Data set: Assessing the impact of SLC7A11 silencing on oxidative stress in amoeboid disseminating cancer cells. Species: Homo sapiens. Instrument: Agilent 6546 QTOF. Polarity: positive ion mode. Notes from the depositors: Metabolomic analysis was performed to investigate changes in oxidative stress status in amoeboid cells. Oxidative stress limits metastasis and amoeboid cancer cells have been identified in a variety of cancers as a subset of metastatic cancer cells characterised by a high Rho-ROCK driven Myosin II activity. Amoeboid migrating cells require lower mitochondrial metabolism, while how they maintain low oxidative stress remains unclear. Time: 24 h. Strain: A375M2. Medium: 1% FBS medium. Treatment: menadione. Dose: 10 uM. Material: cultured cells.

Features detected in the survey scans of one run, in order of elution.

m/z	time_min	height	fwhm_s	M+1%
1034.931	12.49	2.6e4	12	-
1149.701	12.49	2.5e4	12	122
1035.133	12.49	2.4e4	15	-
940.846	12.49	1.7e4	10	-
1293.164	12.49	1.7e4	16	154
1478.321	12.49	1.6e4	13	-
1478.472	12.49	1.5e4	10	-
1478.204	12.49	1.4e4	11	-
298.317	12.49	1.4e4	5	-
1293.183	12.49	1.3e4	4	-
1293.035	12.49	1.2e4	12	103
1296.408	12.49	1.1e4	20	-
943.213	12.49	1.1e4	7	-
941.305	12.49	1.0e4	11	-
1478.619	12.49	1.0e4	11	-
1478.346	12.49	9.9e3	8	-
1296.038	12.49	9.6e3	9	-
1038.818	12.49	8.5e3	9	89
1169.801	12.49	8.4e3	6	-
1154.472	12.49	8.3e3	6	-
1039.332	12.49	8.1e3	11	-
1038.926	12.49	7.6e3	6	117
1052.526	12.49	7.4e3	9	-
1034.730	12.51	2.0e4	11	98
1037.234	12.51	1.8e4	11	-
1293.923	12.51	1.8e4	12	-
1478.046	12.51	1.7e4	11	-
1293.804	12.51	1.5e4	17	-
1152.254	12.51	1.5e4	12	-
1477.768	12.51	9.3e3	8	-
1309.162	12.51	7.8e3	24	-
1478.749	12.51	7.6e3	6	-
1150.389	12.51	7.5e3	11	-
1503.164	12.51	7.3e3	7	-
1298.027	12.51	7.3e3	8	118
1315.162	12.51	7.1e3	9	-
944.573	12.51	6.6e3	6	-
1320.390	12.51	6.2e3	6	-
1154.364	12.52	9.8e3	7	-
940.858	12.52	9.6e3	16	-
1169.356	12.52	9.0e3	11	-
1154.600	12.52	8.9e3	6	127
1152.596	12.52	8.8e3	18	-
1152.130	12.52	8.4e3	11	-
1163.931	12.52	8.2e3	22	-
1052.725	12.52	8.2e3	9	-
1296.019	12.52	8.2e3	10	-
1315.270	12.52	8.1e3	12	-
1299.153	12.52	7.2e3	14	-
1047.429	12.52	6.4e3	7	-
1136.155	12.54	7.8e3	18	-
1308.926	12.54	6.2e3	13	88
1478.629	12.54	5.9e3	11	-
1035.240	12.56	1.4e4	9	-
1293.144	12.56	1.1e4	14	-
1154.707	12.56	7.5e3	5	118
1047.543	12.56	6.7e3	8	-
1173.902	12.56	6.6e3	6	-
1293.433	12.57	1.3e4	20	-
1309.292	12.57	8.8e3	21	-
1163.701	12.57	8.2e3	20	-
1152.271	12.57	6.7e3	6	-
1308.907	12.57	6.5e3	14	108
1298.036	12.57	5.7e3	8	-
1163.601	12.57	5.5e3	6	150
657.223	12.59	8.5e3	23	-
1047.639	12.59	7.6e3	11	-
1152.160	12.59	5.6e3	9	-
1163.813	12.61	7.8e3	9	-
1022.733	12.61	6.8e3	13	-
1035.137	12.62	9.5e3	13	-
1293.929	12.62	6.8e3	12	-
1163.583	12.62	6.4e3	13	136
1309.181	12.62	6.1e3	5	-
1477.906	12.62	5.5e3	6	-
1293.678	12.64	8.2e3	18	-
1293.522	12.66	9.6e3	8	-
1315.548	12.66	5.5e3	10	-
1309.053	12.67	7.5e3	19	-
1277.790	12.67	6.8e3	5	-
1164.037	12.67	6.7e3	10	-
325.110	12.69	6.3e3	8	-
443.183	12.71	3.3e4	6	-
1047.429	12.72	5.5e3	10	-
351.093	12.77	1.6e4	6	-
1315.661	12.77	7.0e3	11	-
328.157	12.79	2.0e4	5	-
306.175	12.79	1.2e4	4	-
1136.267	12.79	5.3e3	5	-
497.161	12.82	6.9e3	4	-
1222.309	12.87	1.2e4	8	-
1222.625	12.87	1.0e4	7	-
1150.027	12.87	6.8e3	7	-
1222.033	12.89	1.3e4	7	-
1069.551	12.89	9.5e3	5	-
1069.784	12.89	8.5e3	7	-
1222.198	12.89	8.1e3	8	-
1069.407	12.89	8.0e3	8	141
1309.418	12.89	5.3e3	16	-
1222.326	12.91	1.7e4	6	-
1222.462	12.91	1.6e4	7	-
1222.173	12.91	1.4e4	8	-
1222.602	12.91	1.3e4	7	-
1069.530	12.91	1.2e4	6	-
1222.746	12.91	1.0e4	6	-
1221.890	12.91	1.0e4	7	70
1425.540	12.91	9.1e3	8	92
1425.874	12.91	9.0e3	4	-
1425.688	12.91	7.4e3	5	-
1425.715	12.91	6.0e3	9	140
1069.285	12.91	5.8e3	4	106
1222.182	12.92	1.3e4	7	-
1222.480	12.92	9.0e3	6	-
1149.800	12.92	5.5e3	8	-
1278.045	12.96	5.4e3	13	-
1240.046	12.97	8.5e3	9	-
1240.176	12.97	8.0e3	7	-
1085.284	12.97	6.5e3	5	-
1240.333	12.99	8.9e3	8	-
1240.029	12.99	6.5e3	12	-
1085.410	12.99	5.8e3	7	-
1239.906	13.01	6.5e3	13	-
1240.470	13.01	5.5e3	13	-
1240.202	13.02	7.8e3	12	-
1240.069	13.02	5.4e3	5	-
523.171	13.04	2.1e4	8	33
1239.754	13.04	6.3e3	6	-
147.078	13.07	1.4e4	4	-
327.172	13.07	6.5e3	4	-
346.253	13.16	8.1e3	5	-
313.194	13.17	2.0e4	6	-
389.244	13.19	1.1e4	14	-
471.299	13.22	1.0e4	4	-
284.030	13.22	6.7e3	4	-
301.111	13.24	1.0e4	5	-
387.146	13.26	9.3e3	5	-
398.126	13.27	8.9e3	6	-
372.147	13.29	1.5e4	9	-
524.240	13.31	1.1e4	7	-
313.084	13.31	9.0e3	5	-
390.876	13.32	8.4e3	85	-
408.114	13.34	6.3e3	5	-
338.152	13.37	3.5e4	6	-
289.117	13.39	2.2e4	6	-
228.044	13.39	1.2e4	5	-
246.054	13.41	2.6e4	6	-
290.114	13.41	1.1e4	5	-
368.235	13.41	6.5e3	4	-
409.133	13.44	6.6e3	4	-
269.132	13.46	3.2e4	9	15
344.132	13.46	9.9e3	6	-
190.083	13.47	1.7e4	6	-
306.176	13.47	1.6e4	6	-
633.326	13.47	1.3e4	4	-
315.173	13.47	6.0e3	10	-
389.090	13.52	8.1e3	8	-
158.958	13.54	1.8e4	174	-
524.240	13.54	1.3e4	6	-
471.299	13.56	3.3e4	5	28
387.147	13.56	9.4e3	5	-
357.082	13.57	3.3e4	7	20
160.040	13.57	1.2e4	6	-
155.079	13.57	1.2e4	6	-
273.080	13.57	8.1e3	5	-
176.068	13.57	7.5e3	6	-
412.858	13.57	5.3e3	25	-
523.118	13.59	3.4e4	5	25
235.071	13.59	1.2e4	7	-
443.183	13.59	1.0e4	6	-
274.087	13.59	7.1e3	5	-
257.053	13.59	6.5e3	6	-
126.053	13.59	6.4e3	14	-
375.165	13.61	6.9e3	5	-
320.156	13.62	1.4e4	6	30
882.280	13.62	6.0e3	4	-
461.266	13.64	6.8e3	16	-
773.264	13.66	1.6e4	5	50
102.924	13.66	1.0e4	167	-
376.145	13.66	7.5e3	6	-
414.100	13.66	5.6e3	5	-
412.855	13.76	5.6e3	82	-
427.273	13.79	9.9e3	4	-
266.169	13.81	1.9e4	7	-
180.927	13.81	5.9e3	110	-
118.919	13.82	2.8e4	164	-
116.939	13.87	1.0e4	110	-
1208.591	13.91	6.9e3	8	-
1208.295	13.91	6.7e3	7	-
1409.855	13.91	6.0e3	9	97
471.177	13.92	2.6e4	6	26
1208.436	13.92	9.2e3	6	-
1209.018	13.92	8.1e3	4	-
1208.717	13.92	7.7e3	8	-
1409.687	13.92	6.7e3	8	103
476.139	13.92	5.9e3	12	-
1209.154	13.92	5.6e3	5	-
1410.027	13.92	5.3e3	13	-
1208.872	13.94	9.2e3	7	-
1208.580	13.94	9.1e3	7	-
1208.601	13.94	7.6e3	5	-
